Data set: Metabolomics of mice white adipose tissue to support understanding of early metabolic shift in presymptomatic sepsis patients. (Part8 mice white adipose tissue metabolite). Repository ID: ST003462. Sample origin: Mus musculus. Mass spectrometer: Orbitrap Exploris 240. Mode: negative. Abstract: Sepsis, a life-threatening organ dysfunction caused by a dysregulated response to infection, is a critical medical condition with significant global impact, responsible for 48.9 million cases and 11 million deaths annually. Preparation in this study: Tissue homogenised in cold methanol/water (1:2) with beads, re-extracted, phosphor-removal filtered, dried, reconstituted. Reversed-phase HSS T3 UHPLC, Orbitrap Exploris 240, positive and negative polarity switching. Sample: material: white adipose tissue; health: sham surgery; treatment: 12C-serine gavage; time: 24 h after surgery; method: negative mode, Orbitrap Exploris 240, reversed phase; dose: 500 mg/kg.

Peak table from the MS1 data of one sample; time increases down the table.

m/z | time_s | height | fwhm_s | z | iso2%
176.875 | 688 | 2.8e4 | 3 | - | -
372.900 | 689 | 4.5e4 | 13 | - | -
464.164 | 689 | 3.0e4 | 11 | - | -
289.895 | 690 | 4.9e4 | 199 | - | -
669.749 | 690 | 4.0e4 | 40 | - | -
466.796 | 690 | 3.6e4 | 9 | - | -
602.765 | 690 | 3.1e4 | 8 | - | -
314.848 | 690 | 3.1e4 | 7 | - | -
538.826 | 690 | 2.9e4 | 14 | - | -
464.803 | 690 | 4.3e4 | 58 | - | -
790.696 | 690 | 3.8e4 | 7 | - | -
126.905 | 690 | 3.2e4 | 12 | - | -
557.871 | 691 | 3.8e4 | 6 | - | -
214.880 | 691 | 3.4e4 | 8 | - | -
477.778 | 691 | 2.9e4 | 9 | - | -
218.952 | 691 | 4.1e4 | 105 | - | -
256.921 | 691 | 4.0e4 | 7 | - | -
539.825 | 691 | 3.4e4 | 11 | - | -
208.977 | 691 | 3.1e4 | 11 | - | -
480.792 | 691 | 2.9e4 | 5 | - | -
641.777 | 691 | 2.7e4 | 7 | - | -
418.846 | 692 | 3.3e4 | 8 | - | -
306.908 | 692 | 3.1e4 | 17 | - | -
576.863 | 693 | 4.8e4 | 39 | - | -
308.864 | 693 | 4.7e4 | 9 | - | -
176.949 | 693 | 4.4e4 | 14 | - | -
690.750 | 693 | 4.0e4 | 12 | - | -
162.934 | 693 | 3.9e4 | 4 | - | -
407.879 | 693 | 3.6e4 | 20 | - | -
147.942 | 693 | 3.5e4 | 10 | - | -
251.915 | 693 | 3.3e4 | 15 | - | -
488.778 | 693 | 3.0e4 | 5 | - | -
276.896 | 693 | 5.5e4 | 23 | - | -
224.909 | 693 | 5.0e4 | 25 | - | -
218.869 | 693 | 3.6e4 | 7 | - | -
319.890 | 693 | 3.3e4 | 19 | - | -
616.768 | 693 | 3.2e4 | 5 | - | -
123.911 | 693 | 2.9e4 | 7 | - | -
189.940 | 693 | 2.8e4 | 4 | - | -
630.765 | 693 | 2.7e4 | 11 | - | -
209.929 | 693 | 2.6e4 | 17 | - | -
271.228 | 694 | 5.3e4 | 6 | - | -
297.925 | 694 | 4.8e4 | 124 | - | -
266.896 | 694 | 4.2e4 | 15 | - | -
579.812 | 694 | 2.7e4 | 30 | - | -
166.994 | 695 | 3.6e4 | 34 | - | -
105.017 | 695 | 3.0e4 | 5 | - | -
363.883 | 695 | 2.9e4 | 5 | - | -
722.794 | 695 | 2.7e4 | 5 | - | -
617.768 | 695 | 5.0e4 | 16 | - | -
324.846 | 695 | 2.9e4 | 7 | - | -
200.859 | 696 | 1.3e5 | 3 | - | -
212.911 | 696 | 1.3e5 | 3 | - | -
219.951 | 696 | 1.1e5 | 16 | - | -
83.931 | 696 | 7.3e4 | 15 | - | -
312.836 | 696 | 5.1e4 | 5 | - | -
284.878 | 696 | 4.4e4 | 10 | - | -
131.944 | 696 | 4.4e4 | 31 | - | -
165.894 | 696 | 4.1e4 | 12 | - | -
451.808 | 696 | 3.9e4 | 67 | - | -
114.949 | 696 | 3.6e4 | 9 | - | -
259.872 | 696 | 3.2e4 | 5 | - | -
385.163 | 696 | 3.0e4 | 7 | - | -
330.899 | 697 | 4.0e4 | 15 | - | -
204.974 | 697 | 3.8e4 | 6 | - | -
538.801 | 697 | 3.2e4 | 11 | - | -
606.788 | 697 | 2.9e4 | 7 | - | -
102.934 | 698 | 8.2e4 | 11 | - | -
426.103 | 698 | 2.8e4 | 12 | - | -
778.711 | 699 | 3.7e4 | 34 | - | -
178.961 | 699 | 3.6e4 | 8 | - | -
414.851 | 699 | 3.5e4 | 69 | - | -
246.908 | 699 | 3.3e4 | 14 | - | -
100.953 | 699 | 2.9e4 | 5 | - | -
437.814 | 699 | 2.8e4 | 12 | - | -
172.894 | 700 | 4.1e4 | 13 | - | -
263.866 | 700 | 4.1e4 | 20 | - | -
216.870 | 700 | 4.0e4 | 48 | - | -
450.842 | 700 | 3.6e4 | 9 | - | -
611.717 | 700 | 3.1e4 | 20 | - | -
221.843 | 700 | 3.0e4 | 19 | - | -
402.851 | 700 | 2.9e4 | 12 | - | -
343.893 | 700 | 2.8e4 | 9 | - | -
527.808 | 700 | 2.8e4 | 5 | - | -
219.951 | 701 | 9.3e4 | 4 | - | -
678.797 | 701 | 3.2e4 | 14 | - | -
452.923 | 701 | 3.0e4 | 27 | - | -
147.939 | 701 | 3.9e4 | 114 | - | -
208.977 | 701 | 2.6e4 | 11 | - | -
192.890 | 702 | 3.2e4 | 17 | - | -
616.768 | 702 | 3.0e4 | 6 | - | -
219.950 | 703 | 9.5e4 | 3 | - | -
594.838 | 703 | 3.5e4 | 8 | - | -
318.872 | 703 | 3.1e4 | 5 | - | -
367.877 | 703 | 3.0e4 | 4 | - | -
170.833 | 703 | 3.5e4 | 22 | - | -
158.893 | 703 | 3.2e4 | 9 | - | -
176.949 | 703 | 3.0e4 | 9 | - | -
244.884 | 703 | 2.6e4 | 6 | - | -
219.845 | 704 | 5.9e4 | 178 | - | -
